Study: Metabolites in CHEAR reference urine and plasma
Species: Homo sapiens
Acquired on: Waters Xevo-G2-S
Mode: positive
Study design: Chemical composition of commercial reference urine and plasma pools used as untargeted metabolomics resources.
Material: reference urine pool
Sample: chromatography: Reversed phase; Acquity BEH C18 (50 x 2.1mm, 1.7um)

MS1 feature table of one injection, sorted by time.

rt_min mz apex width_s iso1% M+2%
2.39 852.076 6.1e2 10 - -
2.39 162.056 5.8e2 7 - -
2.39 292.005 5.7e2 9 - -
2.39 161.089 4.6e2 19 - -
2.39 756.163 4.4e2 8 - -
2.39 585.056 3.7e2 23 - -
2.39 1115.144 3.7e2 12 - -
2.39 815.123 3.0e2 9 - -
2.39 95.050 2.9e2 5 - -
2.41 118.066 1.4e3 9 - -
2.41 569.077 1.0e3 21 - -
2.41 475.094 9.6e2 4 - -
2.41 229.152 5.6e2 6 - -
2.41 836.118 5.1e2 14 - -
2.41 777.178 3.9e2 6 - -
2.42 720.131 1.0e3 5 - -
2.42 525.115 9.3e2 18 - -
2.42 292.019 8.0e2 9 - -
2.42 146.059 6.5e2 31 - -
2.42 130.065 5.8e2 20 - -
2.42 597.058 5.8e2 10 - -
2.42 144.075 5.4e2 20 - -
2.42 115.053 4.5e2 8 - -
2.42 736.112 3.6e2 4 - -
2.42 170.096 2.9e2 8 - -
2.44 246.165 1.1e3 10 - -
2.44 186.539 9.6e2 9 - -
2.44 190.051 8.2e2 7 - -
2.46 503.099 5.4e2 10 - -
2.46 194.111 4.9e2 7 - -
2.46 814.104 3.8e2 7 - -
2.47 501.136 1.0e3 6 - -
2.47 175.029 4.9e2 6 - -
2.47 271.033 3.7e2 8 - -
2.49 271.048 6.9e2 8 - -
2.49 291.015 4.6e2 16 - -
2.49 604.080 3.6e2 7 - -
2.49 789.224 3.5e2 7 - -
2.49 388.037 3.4e2 5 - -
2.51 222.020 7.3e2 12 - -
2.51 239.057 6.6e2 6 - -
2.51 81.520 6.3e2 6 - -
2.51 144.066 6.0e2 12 - -
2.51 130.068 4.7e2 7 - -
2.51 829.129 2.9e2 11 - -
2.53 582.119 1.4e3 8 - -
2.53 158.964 1.3e3 7 - -
2.53 275.038 6.8e2 7 - -
2.53 91.055 5.6e2 9 - -
2.53 201.119 5.0e2 22 - -
2.53 280.099 4.7e2 18 - -
2.55 319.141 1.2e3 5 - -
2.55 309.082 1.2e3 5 - -
2.55 364.036 6.0e2 8 - -
2.55 805.158 5.1e2 8 - -
2.55 255.067 4.5e2 7 - -
2.55 798.162 3.4e2 14 - -
2.56 827.165 7.3e2 9 - -
2.56 349.071 6.8e2 6 - -
2.56 819.248 6.2e2 4 - -
2.56 570.078 5.5e2 9 - -
2.56 275.004 3.7e2 8 - -
2.56 1128.229 3.4e2 7 - -
2.56 821.154 2.3e2 6 - -
2.58 501.090 1.5e3 11 41 -
2.58 554.121 1.0e3 8 - -
2.58 560.140 1.0e3 12 - -
2.58 833.188 7.1e2 9 - -
2.58 824.251 6.6e2 6 - -
2.58 582.137 6.3e2 9 - -
2.58 583.139 6.0e2 7 - -
2.58 172.548 5.9e2 8 - -
2.58 84.045 5.4e2 7 - -
2.58 560.117 5.2e2 10 - -
2.58 819.227 4.6e2 8 - -
2.58 535.214 4.3e2 6 - -
2.58 1116.162 3.7e2 6 - -
2.58 576.125 3.0e2 7 - -
2.60 129.066 1.3e3 8 - -
2.60 552.181 1.2e3 5 - -
2.60 277.565 9.9e2 11 - -
2.60 182.987 7.8e2 10 - -
2.60 271.127 7.4e2 9 - -
2.60 303.085 6.9e2 9 - -
2.60 350.973 4.2e2 7 - -
2.60 834.179 3.9e2 9 - -
2.60 1100.214 2.7e2 10 - -
2.61 136.078 6.3e2 7 - -
2.61 820.180 3.8e2 6 - -
2.61 585.041 3.4e2 12 - -
2.63 158.956 8.5e2 11 - -
2.63 125.992 7.9e2 9 - -
2.63 229.147 7.3e2 4 - -
2.63 161.088 7.0e2 7 - -
2.63 843.088 3.1e2 11 - -
2.65 238.052 1.4e3 5 - -
2.65 239.060 9.8e2 8 - -
2.65 144.069 9.3e2 13 - -
2.65 292.020 7.7e2 9 - -
2.65 194.521 6.9e2 7 - -
2.65 236.078 6.0e2 11 - -
2.65 569.057 5.4e2 5 - -
2.66 182.983 1.2e3 8 - -
2.66 582.106 1.2e3 3 - -
2.66 275.061 1.0e3 9 - -
2.66 754.192 9.2e2 19 - -
2.66 276.048 8.3e2 13 - -
2.66 291.031 8.1e2 14 - -
2.66 597.054 7.5e2 9 - -
2.68 604.085 5.7e2 7 - -
2.68 182.993 5.0e2 7 - -
2.68 393.200 4.8e2 6 - -
2.68 222.015 3.8e2 10 - -
2.68 525.130 3.8e2 8 - -
2.68 570.082 3.5e2 9 - -
2.70 547.090 7.4e2 8 - -
2.70 201.112 5.2e2 13 - -
2.70 170.070 3.8e2 7 - -
2.70 842.112 3.7e2 8 - -
2.70 275.033 3.3e2 8 - -
2.70 195.521 2.4e2 10 - -
2.70 815.120 2.3e2 9 - -
2.72 776.168 6.5e2 18 - -
2.72 154.072 5.4e2 11 - -
2.72 501.150 4.7e2 9 - -
2.72 774.147 3.5e2 11 - -
2.72 255.063 3.4e2 19 - -
2.73 253.091 8.8e2 10 - -
2.73 143.068 7.2e2 6 - -
2.73 503.111 7.0e2 12 - -
2.73 186.953 5.4e2 11 - -
2.73 255.073 5.2e2 11 - -
2.73 399.016 3.9e2 7 - -
2.73 145.074 3.8e2 10 - -
2.73 547.060 3.5e2 12 - -
2.73 351.003 3.5e2 6 - -
2.73 236.938 3.5e2 9 - -
2.75 137.993 1.3e3 12 - -
2.75 525.103 1.2e3 12 - -
2.75 229.144 1.2e3 7 - -
2.75 377.040 5.6e2 13 - -
2.75 836.100 4.7e2 10 - -
2.75 297.024 4.6e2 6 - -
2.75 155.072 4.5e2 5 - -
2.75 569.100 3.7e2 6 - -
2.75 755.180 3.5e2 6 - -
2.77 271.038 8.5e2 18 - -
2.77 178.121 6.4e2 30 - -
2.77 222.025 5.8e2 9 - -
2.77 130.071 4.8e2 8 - -
2.77 798.141 3.7e2 10 - -
2.78 186.538 1.2e3 16 - -
2.78 239.040 5.2e2 18 - -
2.78 146.066 4.5e2 8 - -
2.78 291.147 4.4e2 8 - -
2.80 349.166 9.9e2 5 - -
2.80 255.944 2.5e2 5 - -
2.82 81.521 1.3e3 5 - -
2.82 182.987 1.1e3 5 - -
2.82 372.255 1.0e3 3 - -
2.82 598.064 6.7e2 21 - -
2.82 259.013 4.3e2 11 - -
2.82 585.058 4.0e2 8 - -
2.82 149.061 2.8e2 5 - -
2.84 238.051 1.5e3 14 - -
2.84 259.033 1.1e3 11 - -
2.84 372.063 1.1e3 12 - -
2.84 154.070 7.4e2 17 - -
2.84 177.051 5.5e2 5 - -
2.86 186.957 9.2e2 18 - -
2.86 525.114 8.7e2 5 - -
2.86 222.020 7.7e2 7 - -
2.86 363.173 7.2e2 7 - -
2.86 318.193 5.2e2 10 - -
2.86 503.131 5.0e2 11 - -
2.86 229.157 4.6e2 5 - -
2.86 413.098 4.3e2 9 - -
2.86 292.013 3.9e2 6 - -
2.86 755.171 2.5e2 6 - -
2.87 130.062 7.8e2 11 - -
2.87 273.037 6.9e2 14 - -
2.87 582.111 6.2e2 11 - -
2.87 139.992 2.9e2 8 - -
2.89 502.115 1.1e3 22 - -
2.89 377.138 1.1e3 10 - -
2.89 291.029 1.1e3 10 - -
2.89 350.982 9.4e2 11 - -
2.89 146.061 6.9e2 29 - -
2.89 501.141 6.5e2 8 - -
2.89 604.080 5.6e2 14 - -
2.89 523.083 5.5e2 34 - -
2.89 175.026 4.7e2 9 - -
2.89 364.021 4.3e2 19 - -
2.89 526.106 3.1e2 6 - -
2.91 372.068 9.6e2 22 - -
2.91 141.960 7.1e2 24 - -
2.91 754.176 7.0e2 8 - -
2.91 275.038 6.1e2 11 - -
2.91 291.037 4.6e2 11 - -
2.91 98.984 3.7e2 17 - -
